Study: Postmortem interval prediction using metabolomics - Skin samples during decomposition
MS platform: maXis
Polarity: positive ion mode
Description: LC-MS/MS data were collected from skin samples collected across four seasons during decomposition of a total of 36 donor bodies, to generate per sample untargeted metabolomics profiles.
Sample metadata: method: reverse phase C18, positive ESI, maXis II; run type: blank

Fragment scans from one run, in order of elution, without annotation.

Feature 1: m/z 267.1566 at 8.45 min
BEGIN PEAKS
123.115 : 10.3
249.156 : 12.7
265.133 : 5.9
267.156 : 100.0
END PEAKS

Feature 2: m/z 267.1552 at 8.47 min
BEGIN PEAKS
265.145 : 5.1
267.159 : 100.0
END PEAKS

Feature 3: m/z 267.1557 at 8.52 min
BEGIN PEAKS
181.094 : 21.4
249.136 : 29.3
267.153 : 100.0
END PEAKS

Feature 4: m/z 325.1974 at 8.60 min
BEGIN PEAKS
149.057 : 100.0
214.076 : 70.7
261.880 : 38.7
269.112 : 50.7
289.290 : 64.0
306.220 : 62.7
307.265 : 66.7
323.156 : 38.7
323.181 : 50.7
323.223 : 56.0
END PEAKS

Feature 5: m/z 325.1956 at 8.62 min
BEGIN PEAKS
161.057 : 9.0
257.238 : 7.7
263.907 : 12.4
266.236 : 8.1
297.134 : 9.9
307.172 : 7.7
322.860 : 15.5
323.190 : 13.3
325.200 : 100.0
END PEAKS

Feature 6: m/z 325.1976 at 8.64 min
BEGIN PEAKS
139.024 : 49.6
214.048 : 48.1
241.850 : 10.5
262.892 : 17.3
266.139 : 16.5
284.797 : 25.6
323.183 : 64.6
325.198 : 100.0
END PEAKS

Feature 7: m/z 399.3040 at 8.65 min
BEGIN PEAKS
161.135 : 10.6
249.195 : 14.2
261.121 : 14.5
281.689 : 8.4
337.096 : 13.2
379.285 : 9.5
379.319 : 10.6
397.179 : 14.0
397.303 : 19.3
399.309 : 100.0
END PEAKS

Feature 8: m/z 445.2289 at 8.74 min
BEGIN PEAKS
179.065 : 100.0
234.079 : 43.2
241.100 : 41.7
259.026 : 76.5
277.045 : 40.9
333.082 : 43.2
338.077 : 41.7
389.152 : 51.5
429.095 : 43.9
443.334 : 52.3
END PEAKS

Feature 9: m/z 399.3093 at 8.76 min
BEGIN PEAKS
163.071 : 17.7
251.884 : 4.0
337.106 : 6.5
338.015 : 6.3
338.108 : 12.8
397.367 : 8.8
399.307 : 100.0
END PEAKS

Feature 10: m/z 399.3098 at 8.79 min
BEGIN PEAKS
111.043 : 8.5
178.868 : 9.9
233.060 : 19.2
337.083 : 12.7
338.103 : 16.5
339.120 : 10.4
355.186 : 8.5
397.198 : 7.2
397.384 : 10.4
399.307 : 100.0
END PEAKS

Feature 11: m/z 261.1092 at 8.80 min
BEGIN PEAKS
202.072 : 4.1
261.111 : 100.0
END PEAKS

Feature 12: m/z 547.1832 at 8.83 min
BEGIN PEAKS
95.089 : 8.6
233.086 : 11.4
234.038 : 4.9
261.113 : 6.9
311.271 : 5.5
336.985 : 7.2
337.105 : 100.0
338.051 : 5.4
338.110 : 42.7
545.370 : 7.7
END PEAKS

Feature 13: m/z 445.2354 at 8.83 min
BEGIN PEAKS
110.105 : 62.3
125.084 : 49.0
233.059 : 43.4
277.101 : 38.7
343.180 : 35.8
359.043 : 53.8
371.165 : 43.4
436.755 : 62.3
443.292 : 33.0
443.328 : 100.0
END PEAKS

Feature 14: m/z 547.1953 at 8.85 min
BEGIN PEAKS
187.094 : 7.1
233.050 : 6.2
233.075 : 9.3
234.098 : 11.1
337.105 : 100.0
338.063 : 6.2
338.109 : 12.9
471.194 : 8.6
505.088 : 6.6
545.432 : 5.9
END PEAKS

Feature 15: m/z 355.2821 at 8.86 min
BEGIN PEAKS
295.191 : 12.3
355.283 : 100.0
END PEAKS

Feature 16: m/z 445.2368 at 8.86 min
BEGIN PEAKS
133.098 : 36.5
225.021 : 37.8
233.087 : 53.8
233.191 : 22.4
259.032 : 35.9
261.084 : 37.2
333.108 : 44.9
359.037 : 41.6
389.165 : 56.4
443.323 : 100.0
END PEAKS

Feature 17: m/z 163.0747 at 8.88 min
BEGIN PEAKS
105.026 : 21.1
163.077 : 100.0
END PEAKS

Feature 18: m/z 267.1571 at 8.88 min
BEGIN PEAKS
109.098 : 16.2
231.088 : 17.6
249.143 : 19.4
267.156 : 100.0
END PEAKS

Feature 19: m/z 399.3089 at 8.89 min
BEGIN PEAKS
82.946 : 10.2
233.083 : 21.9
271.087 : 15.8
337.124 : 21.1
397.389 : 16.3
399.312 : 100.0
END PEAKS

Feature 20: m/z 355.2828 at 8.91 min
BEGIN PEAKS
154.091 : 11.4
171.116 : 10.9
299.245 : 10.6
331.302 : 12.6
355.279 : 100.0
END PEAKS

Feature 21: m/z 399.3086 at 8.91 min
BEGIN PEAKS
83.092 : 13.3
123.116 : 14.8
189.054 : 9.3
306.147 : 4.0
397.224 : 6.9
397.344 : 8.9
399.309 : 100.0
END PEAKS

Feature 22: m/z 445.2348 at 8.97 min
BEGIN PEAKS
132.103 : 18.9
289.125 : 11.8
309.186 : 16.1
315.101 : 15.2
333.112 : 13.6
341.323 : 16.7
360.249 : 15.8
409.270 : 17.0
443.325 : 53.6
445.235 : 100.0
END PEAKS

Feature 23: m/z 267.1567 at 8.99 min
BEGIN PEAKS
191.112 : 9.6
207.149 : 7.4
249.145 : 6.2
249.182 : 5.8
267.153 : 100.0
END PEAKS

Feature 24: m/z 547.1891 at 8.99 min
BEGIN PEAKS
97.105 : 7.3
233.081 : 13.4
289.122 : 7.1
305.134 : 5.1
337.105 : 100.0
338.039 : 6.0
338.073 : 7.0
338.106 : 11.4
339.191 : 6.0
545.302 : 6.3
END PEAKS

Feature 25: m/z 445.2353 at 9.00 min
BEGIN PEAKS
179.072 : 34.1
233.077 : 20.5
233.099 : 14.3
316.080 : 13.8
333.102 : 21.9
343.165 : 12.7
389.169 : 16.2
443.269 : 37.3
443.308 : 29.5
445.230 : 100.0
END PEAKS

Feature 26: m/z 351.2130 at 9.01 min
BEGIN PEAKS
129.895 : 12.6
215.067 : 13.6
265.270 : 11.8
322.681 : 2.9
333.203 : 7.9
333.289 : 7.6
349.183 : 17.8
351.211 : 100.0
END PEAKS

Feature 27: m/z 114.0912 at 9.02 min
BEGIN PEAKS
114.034 : 15.2
114.059 : 15.4
114.091 : 100.0
114.379 : 4.5
END PEAKS

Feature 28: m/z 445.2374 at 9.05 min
BEGIN PEAKS
149.049 : 8.8
179.066 : 6.5
233.077 : 8.2
299.036 : 6.5
315.083 : 11.1
315.107 : 7.6
333.111 : 15.1
443.304 : 22.3
443.351 : 14.9
445.233 : 100.0
END PEAKS

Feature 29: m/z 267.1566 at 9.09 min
BEGIN PEAKS
165.133 : 7.8
209.112 : 6.3
231.073 : 8.4
232.122 : 11.0
249.102 : 7.4
249.138 : 9.9
267.160 : 100.0
END PEAKS

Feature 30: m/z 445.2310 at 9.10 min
BEGIN PEAKS
132.096 : 44.3
179.063 : 36.4
220.102 : 34.3
231.044 : 43.6
259.028 : 55.7
287.109 : 32.1
333.087 : 79.3
371.154 : 52.8
429.091 : 47.9
443.329 : 100.0
END PEAKS

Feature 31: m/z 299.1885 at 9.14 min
BEGIN PEAKS
195.146 : 60.4
253.067 : 92.5
256.248 : 98.1
264.142 : 100.0
279.212 : 90.5
297.244 : 62.2
END PEAKS

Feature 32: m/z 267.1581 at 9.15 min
BEGIN PEAKS
161.092 : 100.0
186.076 : 22.9
231.062 : 42.9
END PEAKS

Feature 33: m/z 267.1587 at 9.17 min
BEGIN PEAKS
80.947 : 3.5
249.150 : 6.8
250.211 : 6.6
267.155 : 100.0
END PEAKS

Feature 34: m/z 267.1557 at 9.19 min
BEGIN PEAKS
124.117 : 100.0
205.207 : 62.3
209.116 : 40.6
209.143 : 55.1
224.080 : 89.9
228.245 : 97.1
247.167 : 43.5
249.126 : 71.0
END PEAKS

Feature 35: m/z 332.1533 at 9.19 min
BEGIN PEAKS
149.061 : 100.0
270.217 : 22.2
283.320 : 4.8
286.139 : 20.9
330.245 : 16.5
END PEAKS

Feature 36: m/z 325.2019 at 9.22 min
BEGIN PEAKS
195.117 : 31.4
213.019 : 48.9
241.093 : 59.3
261.889 : 100.0
269.138 : 53.5
271.115 : 48.9
279.904 : 54.7
284.810 : 59.3
323.199 : 50.0
END PEAKS

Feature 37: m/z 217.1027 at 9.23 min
BEGIN PEAKS
169.881 : 18.1
176.090 : 14.3
183.146 : 15.7
198.123 : 21.3
217.102 : 100.0
END PEAKS

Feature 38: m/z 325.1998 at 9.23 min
BEGIN PEAKS
116.111 : 4.1
127.096 : 17.9
183.147 : 15.6
267.140 : 10.0
279.894 : 10.4
292.156 : 7.0
323.161 : 8.8
325.201 : 100.0
END PEAKS

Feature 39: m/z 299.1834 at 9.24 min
BEGIN PEAKS
184.098 : 65.8
241.108 : 68.4
281.117 : 100.0
END PEAKS

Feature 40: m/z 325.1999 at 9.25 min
BEGIN PEAKS
157.123 : 20.1
208.100 : 9.0
269.158 : 11.1
311.786 : 6.0
323.140 : 15.2
325.196 : 100.0
END PEAKS

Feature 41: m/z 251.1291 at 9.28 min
BEGIN PEAKS
161.091 : 4.3
190.897 : 8.7
208.052 : 11.8
251.127 : 100.0
END PEAKS

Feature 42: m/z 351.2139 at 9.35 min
BEGIN PEAKS
133.087 : 95.6
154.067 : 53.4
283.155 : 45.6
333.298 : 78.9
349.220 : 100.0
END PEAKS

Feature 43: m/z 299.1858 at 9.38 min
BEGIN PEAKS
105.029 : 16.5
241.118 : 21.2
252.197 : 16.1
252.241 : 20.3
257.129 : 10.6
258.273 : 19.9
282.272 : 14.8
297.115 : 17.4
297.162 : 5.1
299.184 : 100.0
END PEAKS

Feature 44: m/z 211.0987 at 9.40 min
BEGIN PEAKS
106.039 : 16.8
124.924 : 6.5
149.060 : 100.0
152.818 : 4.7
169.126 : 17.6
END PEAKS

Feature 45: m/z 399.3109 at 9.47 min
BEGIN PEAKS
169.099 : 5.9
206.123 : 10.5
233.834 : 2.9
326.107 : 4.3
337.099 : 9.4
367.072 : 8.9
397.337 : 5.1
397.787 : 7.6
399.311 : 100.0
END PEAKS

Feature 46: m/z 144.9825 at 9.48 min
BEGIN PEAKS
103.939 : 13.6
121.964 : 100.0
123.842 : 5.0
144.980 : 50.9
END PEAKS

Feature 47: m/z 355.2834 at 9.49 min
BEGIN PEAKS
191.125 : 40.9
221.081 : 46.6
331.295 : 30.7
338.333 : 29.5
353.182 : 100.0
END PEAKS

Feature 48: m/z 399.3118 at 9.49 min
BEGIN PEAKS
129.049 : 26.9
228.176 : 20.9
280.293 : 7.6
291.065 : 7.6
337.057 : 16.5
338.091 : 17.7
394.839 : 8.8
397.147 : 12.0
397.303 : 16.1
399.315 : 100.0
END PEAKS

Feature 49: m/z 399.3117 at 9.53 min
BEGIN PEAKS
82.946 : 85.2
171.054 : 23.9
211.067 : 76.1
266.049 : 44.3
293.199 : 46.6
299.170 : 71.6
336.061 : 46.6
337.091 : 100.0
379.188 : 43.2
397.306 : 79.5
END PEAKS

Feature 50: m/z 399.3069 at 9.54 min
BEGIN PEAKS
168.075 : 13.0
233.036 : 15.9
337.109 : 22.7
338.095 : 8.9
383.141 : 10.6
396.856 : 3.1
397.197 : 18.8
399.306 : 100.0
END PEAKS

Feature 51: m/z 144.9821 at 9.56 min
BEGIN PEAKS
100.071 : 13.9
102.090 : 15.4
121.949 : 39.5
121.969 : 100.0
123.967 : 15.1
132.943 : 10.2
144.985 : 70.6
END PEAKS

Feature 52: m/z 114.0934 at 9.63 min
BEGIN PEAKS
95.061 : 13.0
114.092 : 100.0
END PEAKS

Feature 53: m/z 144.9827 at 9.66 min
BEGIN PEAKS
103.951 : 13.3
121.968 : 71.4
129.059 : 16.1
131.963 : 12.9
144.985 : 100.0
END PEAKS

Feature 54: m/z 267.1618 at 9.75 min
BEGIN PEAKS
157.094 : 84.5
173.097 : 63.8
183.107 : 100.0
251.137 : 96.5
251.196 : 20.7
END PEAKS

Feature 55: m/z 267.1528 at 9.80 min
BEGIN PEAKS
121.091 : 100.0
END PEAKS

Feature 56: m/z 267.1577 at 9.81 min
BEGIN PEAKS
125.079 : 13.9
153.097 : 26.3
208.098 : 10.8
233.068 : 19.1
249.114 : 11.4
250.144 : 4.7
250.169 : 17.2
267.155 : 100.0
END PEAKS

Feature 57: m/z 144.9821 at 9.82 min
BEGIN PEAKS
103.935 : 7.3
121.966 : 59.0
123.874 : 11.5
131.967 : 27.3
132.976 : 17.9
144.985 : 100.0
END PEAKS

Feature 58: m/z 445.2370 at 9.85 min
BEGIN PEAKS
233.062 : 27.0
241.023 : 36.0
259.017 : 24.7
261.115 : 29.2
291.164 : 30.9
337.091 : 32.0
359.045 : 29.8
367.134 : 25.3
443.329 : 100.0
443.360 : 30.3
END PEAKS

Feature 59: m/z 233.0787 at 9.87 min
BEGIN PEAKS
233.033 : 10.8
233.077 : 100.0
233.499 : 2.1
END PEAKS

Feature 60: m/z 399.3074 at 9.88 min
BEGIN PEAKS
90.976 : 7.7
149.135 : 7.9
261.060 : 9.1
323.945 : 7.3
337.096 : 25.4
338.117 : 8.8
339.113 : 10.9
341.224 : 8.1
380.328 : 7.3
399.309 : 100.0
END PEAKS
